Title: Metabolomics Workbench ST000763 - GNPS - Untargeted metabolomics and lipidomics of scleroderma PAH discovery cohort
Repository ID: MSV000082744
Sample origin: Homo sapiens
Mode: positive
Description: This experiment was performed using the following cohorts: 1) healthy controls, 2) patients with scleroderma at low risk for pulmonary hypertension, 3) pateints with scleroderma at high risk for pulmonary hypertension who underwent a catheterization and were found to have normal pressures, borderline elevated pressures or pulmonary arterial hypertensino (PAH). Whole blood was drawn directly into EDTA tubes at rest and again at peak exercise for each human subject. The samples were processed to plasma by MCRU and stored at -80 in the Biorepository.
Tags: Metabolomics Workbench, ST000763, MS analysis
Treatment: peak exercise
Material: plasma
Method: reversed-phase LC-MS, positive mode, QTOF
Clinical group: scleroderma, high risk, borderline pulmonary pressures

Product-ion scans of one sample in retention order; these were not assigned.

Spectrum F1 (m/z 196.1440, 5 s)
{154.970, 100.0}
{113.946, 96.7}
{154.091, 25.4}
{112.045, 23.4}
{71.938, 18.1}
{69.959, 12.9}
{137.034, 8.6}
{179.079, 6.6}
{131.952, 5.6}
{141.952, 3.4}

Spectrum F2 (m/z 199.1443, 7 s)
{199.144, 100.0}
{98.975, 69.5}
{157.975, 51.6}
{158.012, 50.0}
{157.095, 24.3}
{180.978, 16.3}
{116.947, 11.3}
{140.004, 9.8}
{57.938, 9.4}
{126.968, 9.3}

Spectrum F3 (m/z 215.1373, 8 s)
{113.950, 100.0}
{154.975, 73.0}
{173.126, 32.9}
{154.930, 29.0}
{131.080, 23.7}
{198.103, 11.1}
{196.946, 11.1}
{89.032, 7.5}
{131.964, 6.1}
{123.079, 5.8}

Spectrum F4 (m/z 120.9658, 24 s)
{120.963, 100.0}
{61.066, 38.9}
{79.988, 10.2}
{61.041, 6.5}
{103.109, 5.5}
{79.072, 1.5}

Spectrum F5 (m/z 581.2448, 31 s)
{581.239, 100.0}
{283.107, 43.1}
{295.109, 22.2}
{253.097, 12.5}
{537.251, 11.1}
{522.220, 10.2}
{241.097, 8.2}
{297.120, 3.8}
{563.221, 3.7}
{463.200, 3.4}

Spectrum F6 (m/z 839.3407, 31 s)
{453.166, 100.0}
{425.135, 32.5}
{839.336, 12.7}

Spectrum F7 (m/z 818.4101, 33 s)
{415.213, 100.0}
{432.239, 46.8}
{387.181, 27.9}
{818.413, 24.0}
{404.208, 16.3}
{119.086, 11.6}
{281.139, 5.4}
{135.080, 3.3}

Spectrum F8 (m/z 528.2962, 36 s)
{528.293, 100.0}
{415.209, 51.8}
{119.085, 28.3}
{468.134, 22.8}
{114.090, 11.4}
{327.202, 8.0}
{135.079, 7.7}
{260.003, 5.9}
{281.137, 4.6}
{248.020, 4.2}

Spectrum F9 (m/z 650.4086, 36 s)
{650.401, 100.0}
{219.173, 65.3}
{235.180, 28.0}
{415.207, 21.5}
{236.181, 19.2}
{432.239, 5.8}
{119.084, 5.6}
{437.188, 4.8}
{236.135, 2.3}
{437.218, 2.3}

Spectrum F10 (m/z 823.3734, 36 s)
{437.192, 100.0}
{823.362, 28.7}
{409.160, 28.6}

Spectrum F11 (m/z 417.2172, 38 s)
{417.217, 100.0}
{119.085, 75.7}
{120.089, 55.1}
{121.092, 13.6}
{135.080, 7.2}
{136.082, 4.1}
{91.055, 2.6}

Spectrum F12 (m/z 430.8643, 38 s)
{297.134, 100.0}
{133.066, 63.1}
{415.209, 62.2}
{414.197, 24.4}
{413.197, 20.3}
{279.121, 15.0}
{395.313, 11.9}
{119.088, 7.6}
{227.140, 6.0}
{119.080, 4.4}

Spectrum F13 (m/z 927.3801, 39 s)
{513.179, 100.0}
{927.385, 44.6}
{867.364, 18.0}
{453.160, 8.1}

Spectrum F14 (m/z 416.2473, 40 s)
{119.085, 100.0}
{120.089, 63.8}
{135.080, 11.5}
{136.084, 7.0}
{282.142, 4.5}

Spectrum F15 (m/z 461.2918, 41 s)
{416.214, 100.0}
{119.086, 48.5}
{120.089, 25.6}
{135.080, 14.3}
{415.211, 10.8}
{136.083, 7.9}
{282.141, 7.5}
{281.138, 6.7}
{444.211, 6.5}

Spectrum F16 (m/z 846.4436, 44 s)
{415.210, 100.0}
{432.237, 31.9}
{846.440, 12.8}
{119.086, 11.3}
{281.138, 9.8}
{135.080, 4.0}

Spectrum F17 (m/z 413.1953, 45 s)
{133.063, 100.0}
{413.197, 97.0}
{279.123, 71.3}
{263.127, 28.9}
{395.185, 14.7}
{396.301, 14.0}
{119.085, 10.3}
{151.071, 9.6}
{100.110, 8.6}
{111.041, 6.6}

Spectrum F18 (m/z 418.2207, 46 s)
{418.220, 100.0}
{119.085, 43.8}
{120.089, 41.8}
{121.092, 12.9}
{135.080, 6.8}
{136.085, 4.8}
{133.064, 4.5}
{249.117, 3.1}
{122.095, 2.5}
{283.142, 2.3}

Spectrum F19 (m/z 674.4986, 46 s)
{674.505, 100.0}
{614.168, 12.4}
{459.288, 12.2}
{437.199, 11.3}
{415.211, 6.1}
{657.476, 5.9}
{283.176, 4.9}
{327.194, 4.5}
{288.249, 3.7}
{133.084, 3.4}

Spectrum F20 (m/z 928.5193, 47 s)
{514.316, 100.0}
{415.211, 11.1}
{868.362, 9.1}
{514.182, 7.8}
{513.180, 7.3}
{928.522, 3.2}

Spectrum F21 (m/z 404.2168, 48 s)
{387.191, 100.0}
{331.131, 57.0}
{175.015, 13.1}
{404.217, 10.4}
{275.066, 5.7}

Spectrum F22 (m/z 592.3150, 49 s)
{592.312, 100.0}
{451.162, 19.1}
{493.211, 13.5}
{100.113, 4.4}
{395.099, 3.5}
{433.151, 2.5}
{331.133, 2.2}
{387.196, 1.7}
{88.114, 1.0}
{88.076, 0.9}

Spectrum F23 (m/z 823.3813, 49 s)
{437.192, 100.0}
{823.382, 50.4}
{409.169, 31.9}
{438.198, 8.1}
{408.191, 5.9}
{439.198, 5.1}
{407.183, 4.7}
{455.166, 3.0}

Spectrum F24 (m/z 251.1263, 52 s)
{133.066, 100.0}
{149.020, 16.0}
{105.071, 11.1}

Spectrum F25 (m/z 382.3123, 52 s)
{365.291, 100.0}
{382.314, 96.5}
{199.152, 18.3}
{133.086, 12.0}
{239.145, 10.3}
{100.114, 9.5}
{309.202, 9.1}
{171.074, 9.0}
{240.132, 8.0}
{347.204, 6.4}

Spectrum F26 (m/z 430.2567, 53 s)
{133.065, 100.0}
{413.195, 52.7}
{430.260, 52.1}
{251.128, 43.1}
{279.123, 33.0}
{263.130, 9.4}
{395.185, 9.3}
{370.187, 7.9}
{119.085, 6.4}
{111.046, 5.3}

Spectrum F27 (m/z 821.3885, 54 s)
{437.192, 100.0}
{407.182, 90.1}
{821.386, 40.9}
{453.174, 4.3}

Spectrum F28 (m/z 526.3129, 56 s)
{526.315, 100.0}
{453.168, 21.4}
{100.113, 14.9}
{427.214, 10.7}
{491.358, 6.9}
{119.084, 6.3}
{365.144, 6.0}
{397.112, 6.0}
{452.177, 4.7}
{452.158, 3.7}

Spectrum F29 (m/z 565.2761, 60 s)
{505.324, 100.0}
{505.140, 91.0}
{506.240, 51.8}
{506.223, 40.2}
{59.063, 26.6}
{505.221, 25.9}
{444.990, 25.1}
{443.316, 15.1}
{529.323, 13.7}
{478.207, 13.0}

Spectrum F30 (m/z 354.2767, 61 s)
{88.113, 100.0}
{354.275, 41.6}
{267.172, 17.0}
{98.985, 11.1}
{211.110, 5.8}
{155.046, 4.7}
{88.076, 3.0}

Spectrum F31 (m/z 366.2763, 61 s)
{100.113, 100.0}
{366.278, 68.1}
{267.173, 33.2}
{98.985, 27.5}
{211.109, 14.4}
{83.087, 12.8}
{155.047, 11.4}
{55.057, 3.7}

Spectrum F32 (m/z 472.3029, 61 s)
{88.076, 100.0}
{251.132, 77.6}
{133.061, 37.7}
{100.115, 29.4}
{454.281, 20.9}
{119.085, 14.3}
{171.094, 12.8}
{171.108, 12.8}
{303.172, 11.4}
{74.103, 11.2}

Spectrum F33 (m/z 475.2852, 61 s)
{440.254, 100.0}
{458.259, 96.6}
{119.087, 67.8}
{262.114, 46.7}
{120.090, 46.5}
{261.115, 30.3}
{263.125, 23.9}
{306.174, 23.5}
{162.136, 23.5}
{398.206, 23.2}

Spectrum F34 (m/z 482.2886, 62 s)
{482.290, 100.0}
{100.112, 46.5}
{465.351, 21.4}
{447.348, 17.6}
{184.073, 10.2}
{422.226, 8.1}
{279.232, 8.0}
{429.333, 6.9}
{426.129, 6.3}
{297.149, 4.5}

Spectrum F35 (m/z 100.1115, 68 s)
{55.058, 100.0}
{83.088, 69.1}
{100.115, 57.2}
{53.042, 4.6}

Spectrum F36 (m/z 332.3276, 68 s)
{332.331, 100.0}
{291.161, 14.7}
{119.085, 13.7}
{91.056, 8.3}
{136.109, 4.6}
{272.181, 4.5}
{212.232, 4.4}
{223.068, 3.5}
{214.257, 3.4}
{207.033, 3.2}

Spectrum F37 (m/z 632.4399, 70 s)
{366.277, 100.0}
{100.113, 20.4}
{267.171, 15.0}
{632.444, 4.4}
{211.109, 3.7}

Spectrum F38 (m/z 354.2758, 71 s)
{88.114, 100.0}
{354.276, 45.0}
{267.172, 16.3}
{88.077, 12.9}
{98.985, 9.5}
{211.109, 6.4}
{155.047, 4.4}

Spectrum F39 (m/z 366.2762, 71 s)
{100.114, 100.0}
{366.278, 88.5}
{267.173, 34.5}
{98.986, 28.0}
{211.110, 14.0}
{83.087, 12.1}
{155.047, 11.2}
{88.114, 7.4}
{88.077, 7.1}
{55.058, 3.4}

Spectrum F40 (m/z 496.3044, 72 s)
{496.307, 100.0}
{100.113, 58.4}
{397.202, 22.6}
{263.129, 7.3}
{83.087, 4.4}
{119.087, 3.2}
{184.073, 2.0}

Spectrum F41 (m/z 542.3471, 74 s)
{483.248, 100.0}
{249.112, 29.4}
{100.113, 26.3}
{133.064, 13.6}
{231.102, 12.9}
{309.170, 10.0}
{104.108, 8.4}
{337.274, 7.6}
{146.982, 6.5}
{291.160, 6.0}

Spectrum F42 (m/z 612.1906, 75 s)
{595.160, 100.0}
{612.184, 75.8}
{539.099, 23.3}
{279.116, 13.0}
{335.179, 10.6}
{271.201, 5.8}
{509.204, 5.1}
{223.052, 5.0}
{483.032, 4.9}
{357.070, 3.2}

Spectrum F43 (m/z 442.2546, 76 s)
{442.255, 100.0}
{397.208, 91.8}
{263.131, 61.3}
{100.113, 34.8}
{133.068, 16.2}
{119.088, 15.8}
{133.062, 15.8}
{59.063, 7.2}
{102.130, 3.8}
{291.153, 3.2}

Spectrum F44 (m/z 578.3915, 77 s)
{520.340, 100.0}
{184.073, 13.3}
{578.392, 13.2}
{502.327, 6.8}

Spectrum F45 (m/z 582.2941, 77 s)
{582.294, 100.0}
{523.222, 19.7}
{104.109, 3.4}
{343.194, 2.1}
{526.252, 2.0}
{483.276, 2.0}
{479.177, 1.0}
{100.112, 0.9}
{119.085, 0.8}
{547.427, 0.6}

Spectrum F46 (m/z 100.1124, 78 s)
{55.057, 100.0}
{83.087, 74.5}
{100.114, 56.7}
{53.042, 4.1}

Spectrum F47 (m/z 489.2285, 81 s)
{489.227, 100.0}
{59.063, 27.1}
{107.084, 2.0}
{416.215, 2.0}
{279.121, 1.6}
{119.089, 1.6}
{105.074, 1.5}
{249.116, 1.2}

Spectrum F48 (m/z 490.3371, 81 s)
{88.077, 100.0}
{88.113, 78.8}
{403.231, 5.3}

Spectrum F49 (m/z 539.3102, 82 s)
{539.313, 100.0}
{502.325, 18.1}
{455.189, 10.8}
{521.422, 7.9}
{391.160, 6.6}
{104.109, 6.0}
{240.107, 4.9}
{319.190, 4.8}
{503.402, 4.2}
{522.439, 3.2}

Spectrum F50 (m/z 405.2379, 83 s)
{405.238, 100.0}
{331.165, 79.3}
{129.018, 61.6}
{185.081, 51.5}
{187.086, 40.1}
{186.085, 35.8}
{363.225, 35.0}
{261.160, 31.8}
{139.003, 31.6}
{130.021, 27.1}

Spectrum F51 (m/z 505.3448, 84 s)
{505.349, 100.0}
{100.113, 21.0}
{102.128, 19.3}
{101.116, 13.5}
{103.133, 5.1}
{103.088, 2.4}
{364.288, 2.3}
{83.087, 2.1}
{403.231, 1.7}
{488.325, 1.4}

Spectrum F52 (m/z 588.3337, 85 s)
{588.331, 100.0}
{489.223, 11.4}
{100.112, 10.9}
{369.165, 4.3}
{571.259, 2.3}
{105.071, 2.2}
{543.208, 2.2}
{249.105, 2.0}
{186.158, 1.5}
{426.219, 1.4}

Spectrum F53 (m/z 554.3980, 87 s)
{496.339, 100.0}
{184.073, 37.0}
{554.391, 18.4}
{478.331, 4.1}

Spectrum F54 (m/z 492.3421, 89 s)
{88.077, 100.0}
{88.114, 99.3}
{475.298, 71.5}
{363.171, 45.4}
{89.080, 34.4}
{89.117, 32.4}
{307.111, 28.8}
{419.235, 28.0}
{447.169, 13.5}
{251.043, 11.7}

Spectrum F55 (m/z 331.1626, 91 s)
{98.984, 100.0}
{220.121, 93.7}
{314.152, 87.3}
{235.146, 69.5}
{149.025, 54.5}
{91.057, 52.9}
{150.027, 42.8}
{176.989, 36.9}
{253.001, 36.7}
{131.035, 31.7}

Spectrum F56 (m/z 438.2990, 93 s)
{438.301, 100.0}
{100.113, 62.7}
{403.328, 8.4}
{189.130, 7.0}
{239.150, 4.7}
{83.086, 4.2}
{421.322, 3.4}
{361.300, 3.1}
{385.311, 3.0}

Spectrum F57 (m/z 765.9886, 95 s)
{518.322, 100.0}
{459.248, 24.3}
{765.984, 23.3}

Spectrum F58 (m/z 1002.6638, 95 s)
{1002.653, 100.0}
{991.669, 15.4}
{496.339, 5.9}
{518.323, 4.5}
{754.989, 0.9}
{104.108, 0.6}
{534.294, 0.6}
{510.356, 0.6}
{497.348, 0.5}

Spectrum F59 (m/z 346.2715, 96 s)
{346.274, 100.0}
{329.003, 80.6}
{98.986, 28.2}
{252.994, 28.0}
{174.992, 18.9}
{250.998, 11.4}
{329.083, 10.9}
{176.990, 8.4}
{284.012, 8.0}
{100.116, 7.0}

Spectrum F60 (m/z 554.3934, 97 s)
{496.339, 100.0}
{184.073, 13.1}
{554.391, 12.3}
{478.329, 7.4}

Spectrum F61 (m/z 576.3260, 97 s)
{435.169, 100.0}
{477.214, 97.1}
{576.321, 91.8}
{229.001, 35.8}
{379.107, 12.3}
{183.042, 11.1}
{100.113, 8.8}
{518.321, 5.0}
{165.032, 4.8}

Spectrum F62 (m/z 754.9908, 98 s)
{518.320, 100.0}
{496.338, 79.6}
{754.986, 53.0}
{459.250, 22.7}
{478.328, 8.8}
{184.073, 8.1}
{104.108, 4.9}

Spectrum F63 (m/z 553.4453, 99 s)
{553.442, 100.0}
{454.292, 54.9}
{313.272, 30.8}
{432.192, 12.5}
{184.071, 12.2}
{436.290, 11.8}
{493.242, 11.1}
{496.340, 10.4}
{433.117, 8.3}
{497.094, 7.4}

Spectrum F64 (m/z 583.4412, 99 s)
{496.341, 100.0}
{184.071, 10.9}
{478.332, 9.4}

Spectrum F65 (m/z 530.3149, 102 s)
{431.211, 100.0}
{530.320, 87.5}
{389.305, 18.4}
{225.048, 8.1}
{100.111, 5.3}
{471.097, 5.0}

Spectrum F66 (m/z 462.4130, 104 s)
{462.415, 100.0}
{100.113, 26.0}
{445.191, 12.7}
{282.183, 3.4}
{341.019, 2.7}
{281.178, 2.6}
{389.136, 2.4}
{83.087, 2.4}
{363.309, 2.1}
{445.123, 1.9}

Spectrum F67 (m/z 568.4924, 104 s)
{510.353, 100.0}
{184.073, 33.2}
{568.492, 9.5}
{100.113, 3.9}
{509.269, 3.3}
{492.342, 3.2}

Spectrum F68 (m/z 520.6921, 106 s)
{184.074, 100.0}
{457.185, 59.0}
{100.111, 24.5}
{502.316, 23.2}
{104.106, 21.9}
{503.234, 20.6}
{496.340, 20.5}
{458.209, 9.8}
{86.099, 7.5}
{502.340, 5.2}

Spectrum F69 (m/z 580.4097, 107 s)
{522.354, 100.0}
{580.407, 14.7}
{184.073, 11.0}
{504.344, 6.8}

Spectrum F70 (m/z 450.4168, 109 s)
{433.149, 100.0}
{450.419, 47.1}
{88.112, 46.1}
{351.210, 37.8}
{100.114, 30.8}
{432.352, 20.6}
{414.347, 15.7}
{397.301, 11.0}
{88.078, 9.8}
{415.306, 9.0}

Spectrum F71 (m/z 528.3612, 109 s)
{528.363, 100.0}
{469.289, 36.3}
{487.204, 14.6}
{425.265, 7.2}
{104.109, 3.6}
{339.288, 2.8}
{219.053, 1.7}
{161.017, 1.6}
{345.296, 1.4}
{289.275, 1.4}

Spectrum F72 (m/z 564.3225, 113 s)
{564.321, 100.0}
{235.148, 46.4}
{331.146, 25.9}
{465.217, 17.4}
{100.113, 14.8}
{237.163, 9.7}
{313.134, 7.2}
{223.148, 6.8}
{220.125, 6.5}
{119.085, 2.5}

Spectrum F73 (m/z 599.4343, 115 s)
{319.193, 100.0}
{599.429, 97.6}
{470.229, 9.4}
{219.174, 7.9}
{512.361, 5.6}
{526.289, 3.7}

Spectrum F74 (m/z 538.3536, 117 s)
{480.345, 100.0}
{538.351, 73.6}
{503.413, 31.0}
{521.424, 30.6}
{439.245, 23.5}
{465.179, 23.4}
{478.190, 22.1}
{100.112, 16.8}
{435.245, 12.2}
{259.014, 10.0}

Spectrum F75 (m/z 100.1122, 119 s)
{55.058, 100.0}
{83.088, 68.6}
{100.114, 55.6}
{53.042, 3.9}

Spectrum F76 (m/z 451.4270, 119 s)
{434.157, 100.0}
{352.320, 16.0}
{451.429, 13.0}
{100.112, 6.9}
{335.296, 5.3}

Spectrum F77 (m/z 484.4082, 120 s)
{484.409, 100.0}
{285.179, 22.8}
{284.179, 16.3}
{467.386, 14.0}
{283.175, 10.6}
{133.085, 4.4}
{89.063, 4.1}
{177.115, 2.7}
{179.120, 2.4}
{134.091, 2.3}

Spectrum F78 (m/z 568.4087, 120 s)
{510.355, 100.0}
{568.407, 15.7}
{184.073, 11.3}
{492.345, 5.9}

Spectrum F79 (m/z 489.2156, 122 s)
{377.092, 100.0}
{489.213, 81.2}
{433.155, 65.1}
{321.029, 41.1}
{147.020, 14.8}
{241.064, 3.1}

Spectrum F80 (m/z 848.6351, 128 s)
{848.628, 100.0}
{360.362, 91.1}
{635.382, 11.5}

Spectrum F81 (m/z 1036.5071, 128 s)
{531.273, 100.0}
{548.300, 47.1}
{1036.512, 36.2}
{397.199, 6.5}
{119.086, 3.8}
{411.180, 3.3}

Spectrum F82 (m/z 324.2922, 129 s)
{324.293, 100.0}
{181.058, 37.8}
{223.113, 17.1}
{191.185, 15.6}
{264.141, 13.5}
{247.133, 13.1}
{241.128, 12.9}
{170.169, 10.8}
{282.170, 10.5}
{282.182, 10.5}

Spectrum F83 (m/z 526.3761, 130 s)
{509.184, 100.0}
{526.376, 50.8}
{184.073, 17.8}
{453.124, 10.8}
{185.077, 8.0}
{186.077, 4.7}
{327.203, 3.8}
{223.052, 3.2}

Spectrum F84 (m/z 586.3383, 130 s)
{487.236, 100.0}
{586.339, 52.1}
{235.108, 12.4}
{281.070, 12.2}
{217.099, 6.4}

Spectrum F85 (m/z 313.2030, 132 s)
{295.194, 100.0}
{149.024, 49.2}
{91.055, 47.0}
{205.084, 17.4}
{239.073, 5.4}
{100.113, 3.5}

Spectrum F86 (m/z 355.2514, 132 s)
{295.194, 100.0}

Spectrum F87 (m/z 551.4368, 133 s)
{295.194, 100.0}
{551.435, 66.5}
{534.285, 35.4}
{119.086, 6.7}
{120.088, 3.6}
{414.197, 3.1}

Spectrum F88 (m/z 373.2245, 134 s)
{295.191, 100.0}
{356.113, 46.4}
{373.220, 15.8}
{356.225, 15.5}
{355.240, 15.4}
{290.117, 7.0}
{263.238, 3.3}

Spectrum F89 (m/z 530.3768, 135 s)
{530.374, 100.0}
{471.302, 35.0}
{485.221, 10.3}
{341.299, 5.6}
{347.314, 3.2}
{427.276, 3.1}
{100.116, 2.1}
{379.183, 2.1}
{379.198, 2.1}
{104.105, 1.9}

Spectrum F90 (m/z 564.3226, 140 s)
{564.323, 100.0}
{331.145, 59.5}
{235.148, 48.3}
{465.219, 11.2}
{220.124, 9.2}
{237.162, 7.7}
{223.147, 7.2}
{100.113, 5.5}
{505.257, 4.2}
{313.135, 3.3}

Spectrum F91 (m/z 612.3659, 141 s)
{612.367, 100.0}
{577.481, 84.3}
{595.491, 53.8}
{525.372, 42.3}
{559.472, 40.5}
{435.348, 15.9}
{391.356, 15.6}
{524.368, 13.8}
{279.230, 13.3}
{405.375, 8.5}

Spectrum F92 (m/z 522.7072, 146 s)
{500.808, 100.0}
{459.216, 93.5}
{184.071, 83.8}
{88.113, 71.6}
{491.784, 42.7}
{504.344, 42.4}
{392.354, 32.4}
{505.425, 31.8}
{477.242, 30.2}
{100.118, 24.0}

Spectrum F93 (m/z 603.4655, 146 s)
{321.210, 100.0}
{603.466, 72.8}

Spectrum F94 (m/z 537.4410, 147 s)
{277.220, 100.0}
{519.368, 63.3}
{295.227, 62.2}
{520.410, 56.5}
{59.063, 55.2}
{477.262, 46.2}
{479.205, 39.6}
{520.334, 37.2}
{403.211, 29.1}
{282.053, 23.3}

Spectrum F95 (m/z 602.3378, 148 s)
{602.337, 100.0}
{433.155, 34.6}
{100.113, 10.1}
{377.091, 6.4}
{532.263, 2.7}
{541.217, 2.4}
{321.028, 1.3}
{542.255, 1.2}
{503.252, 1.0}

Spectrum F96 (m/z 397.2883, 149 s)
{119.085, 100.0}
{263.128, 42.1}
{133.066, 34.9}
{337.176, 12.9}
{84.089, 12.9}
{100.113, 12.3}
{217.126, 10.4}
{379.306, 10.3}
{337.195, 9.7}
{336.185, 9.7}

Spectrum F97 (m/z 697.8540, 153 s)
{659.288, 100.0}
{637.307, 57.0}
{638.311, 19.3}
{697.847, 16.1}
{581.238, 15.4}
{100.113, 6.6}
{582.246, 6.4}
{525.181, 5.5}

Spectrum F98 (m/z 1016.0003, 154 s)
{736.411, 100.0}
{659.286, 92.7}
{1015.999, 79.2}
{737.411, 7.8}
{660.291, 4.6}
{100.112, 3.9}
{637.311, 3.0}

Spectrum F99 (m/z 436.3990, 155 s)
{436.396, 100.0}
{195.121, 15.9}
{391.346, 8.1}
{376.235, 5.5}
{89.062, 5.0}
{133.084, 3.8}
{337.184, 3.8}
{419.257, 2.5}
{229.003, 2.5}
{337.224, 2.3}

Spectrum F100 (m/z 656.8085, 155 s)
{639.311, 100.0}
{637.306, 71.9}
{583.248, 37.6}
{581.245, 31.5}
{656.806, 18.3}
{582.248, 10.0}
{640.319, 8.5}
{654.332, 8.3}
{527.189, 7.3}
{525.185, 6.2}

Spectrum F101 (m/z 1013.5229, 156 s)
{637.303, 100.0}
{736.408, 97.4}
{1013.517, 32.4}
{654.330, 23.2}
{581.237, 12.3}
{974.928, 3.9}
{737.410, 3.8}

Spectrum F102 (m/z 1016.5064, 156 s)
{1016.494, 100.0}
{659.285, 80.5}
{736.409, 69.3}
{737.411, 41.7}
{660.290, 37.7}
{100.114, 4.0}
{735.271, 2.6}
{738.412, 2.5}
{638.305, 2.4}

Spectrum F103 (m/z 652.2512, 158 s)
{635.287, 100.0}
{579.226, 8.8}
{553.366, 7.5}
{184.064, 4.0}

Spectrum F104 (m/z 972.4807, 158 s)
{637.305, 100.0}
{654.332, 30.3}
{972.480, 23.9}
{581.242, 12.8}
{638.310, 3.1}

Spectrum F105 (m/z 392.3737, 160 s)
{392.372, 100.0}
{149.022, 37.9}
{150.027, 27.8}
{271.941, 11.7}
{151.095, 10.4}
{347.315, 8.1}
{280.155, 7.8}
{357.309, 6.6}
{310.223, 6.1}
{167.033, 4.4}

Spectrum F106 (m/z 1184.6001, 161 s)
{531.273, 100.0}
{1184.599, 50.5}
{637.304, 22.9}
{654.333, 8.3}
{548.296, 7.8}
{397.198, 5.0}
{411.181, 3.2}

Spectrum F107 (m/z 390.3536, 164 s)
{88.079, 100.0}
{88.115, 50.8}
{390.349, 48.8}
{100.113, 36.3}
{355.290, 35.9}
{201.147, 23.7}
{355.256, 22.5}
{307.132, 20.9}
{223.211, 17.8}
{229.178, 16.2}

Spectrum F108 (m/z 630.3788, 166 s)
{531.275, 100.0}
{630.379, 85.9}
{100.113, 32.9}
{119.086, 27.3}
{397.203, 18.3}
{263.128, 12.1}
{411.181, 8.9}
{133.065, 6.8}
{307.119, 5.7}

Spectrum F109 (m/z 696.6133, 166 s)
{696.613, 100.0}
{100.112, 16.4}
{309.278, 4.3}
{581.544, 4.1}
{636.461, 2.5}
{281.245, 2.4}
{317.266, 1.9}
{679.499, 1.6}
{299.261, 1.6}
{59.062, 1.5}

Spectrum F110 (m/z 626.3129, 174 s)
{88.113, 100.0}
{539.253, 96.5}
{88.077, 30.4}
{159.080, 13.9}
{483.195, 11.8}
{231.080, 6.7}
{566.363, 4.8}

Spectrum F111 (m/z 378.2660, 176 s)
{279.093, 100.0}
{378.264, 14.8}
{100.112, 11.3}
{201.048, 10.3}
{257.966, 8.6}
{211.207, 4.6}
{256.961, 4.4}

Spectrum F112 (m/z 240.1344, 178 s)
{240.133, 100.0}
{127.088, 56.7}
{85.041, 24.7}
{149.027, 5.2}
{198.089, 4.8}
{223.124, 4.6}
{198.125, 4.6}
{157.098, 4.5}
{127.053, 3.8}
{180.980, 3.4}

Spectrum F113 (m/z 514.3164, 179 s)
{514.317, 100.0}
{100.113, 17.1}
{415.209, 11.3}
{119.085, 7.1}
{471.283, 2.5}
{83.087, 1.7}
{135.080, 1.4}
{281.135, 1.2}
{55.057, 1.0}
{295.118, 0.7}

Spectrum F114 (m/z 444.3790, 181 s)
{444.381, 100.0}
{59.062, 31.5}
{399.253, 16.3}
{100.112, 8.3}
{315.176, 6.9}
{324.227, 4.4}
{427.312, 3.8}
{217.961, 1.8}
{199.075, 1.7}
{111.074, 1.3}

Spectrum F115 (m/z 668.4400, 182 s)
{668.443, 100.0}
{59.065, 7.8}
{569.380, 6.6}
{100.114, 3.3}
{595.256, 2.8}
{119.083, 1.6}
{281.132, 1.5}
{83.086, 0.8}

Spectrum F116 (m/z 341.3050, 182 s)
{323.223, 100.0}
{59.061, 88.4}
{152.065, 68.2}
{100.111, 66.5}
{228.087, 49.5}
{85.068, 43.8}
{165.066, 42.1}
{229.039, 34.1}
{198.155, 28.9}
{215.023, 27.0}

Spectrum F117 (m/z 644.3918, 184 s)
{644.387, 100.0}
{545.288, 36.0}
{435.168, 20.2}
{459.280, 18.8}
{100.113, 6.4}
{133.088, 4.4}
{119.088, 3.8}
{228.997, 3.5}
{379.100, 3.3}
{545.110, 3.0}

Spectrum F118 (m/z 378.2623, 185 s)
{279.094, 100.0}
{100.112, 14.1}
{201.047, 11.8}
{378.267, 5.0}
{295.180, 3.5}
